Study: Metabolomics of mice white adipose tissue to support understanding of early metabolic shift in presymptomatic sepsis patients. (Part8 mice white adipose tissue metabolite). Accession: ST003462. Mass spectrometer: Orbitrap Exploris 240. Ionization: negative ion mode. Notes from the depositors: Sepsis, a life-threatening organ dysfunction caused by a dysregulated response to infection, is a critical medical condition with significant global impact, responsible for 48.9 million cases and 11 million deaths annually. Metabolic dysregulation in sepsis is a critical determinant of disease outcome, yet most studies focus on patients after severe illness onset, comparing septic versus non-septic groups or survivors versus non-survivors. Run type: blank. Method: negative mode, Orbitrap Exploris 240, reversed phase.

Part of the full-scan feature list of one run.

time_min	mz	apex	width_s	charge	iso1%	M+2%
9.94	142.929	3.4e4	5	-	-	-
9.94	171.947	2.9e4	9	-	-	-
9.94	606.788	2.8e4	4	-	-	-
9.96	102.934	7.1e4	3	-	-	-
9.96	180.919	3.0e4	17	-	-	-
9.96	488.808	2.6e4	18	-	-	-
9.97	530.792	3.7e4	16	-	-	-
9.97	101.981	3.3e4	5	-	-	-
9.98	133.904	4.9e4	83	-	-	-
9.98	355.849	3.8e4	74	-	-	-
9.98	778.711	3.8e4	29	-	-	-
9.98	209.929	2.7e4	24	-	-	-
9.99	463.890	4.0e4	56	-	-	-
9.99	690.750	3.8e4	9	-	-	-
9.99	292.883	3.1e4	11	-	-	-
9.99	472.812	2.5e4	4	-	-	-
10.00	187.889	4.4e4	111	-	-	-
10.00	324.908	3.9e4	28	-	-	-
10.00	556.720	3.5e4	14	-	-	-
10.00	320.833	3.1e4	14	-	-	-
10.01	219.950	9.7e4	13	-	-	-
10.01	305.860	5.1e4	46	-	-	-
10.01	321.872	5.0e4	19	-	-	-
10.01	178.961	3.2e4	5	-	-	-
10.01	147.935	3.0e4	5	-	-	-
10.01	189.940	2.9e4	12	-	-	-
10.01	333.864	2.7e4	6	-	-	-
10.01	597.790	2.5e4	3	-	-	-
10.02	517.780	4.6e4	11	-	-	-
10.02	384.874	4.1e4	38	-	-	-
10.02	182.902	3.8e4	17	-	-	-
10.02	477.779	2.8e4	6	-	-	-
10.03	339.807	6.8e4	90	-	-	-
10.03	486.786	5.8e4	69	-	-	-
10.03	263.866	4.7e4	38	-	-	-
10.03	130.984	3.2e4	11	-	-	-
10.03	159.008	2.6e4	5	-	-	-
10.04	160.893	5.3e4	166	-	-	-
10.04	485.130	5.3e4	5	-	-	-
10.04	178.904	4.8e4	12	-	-	-
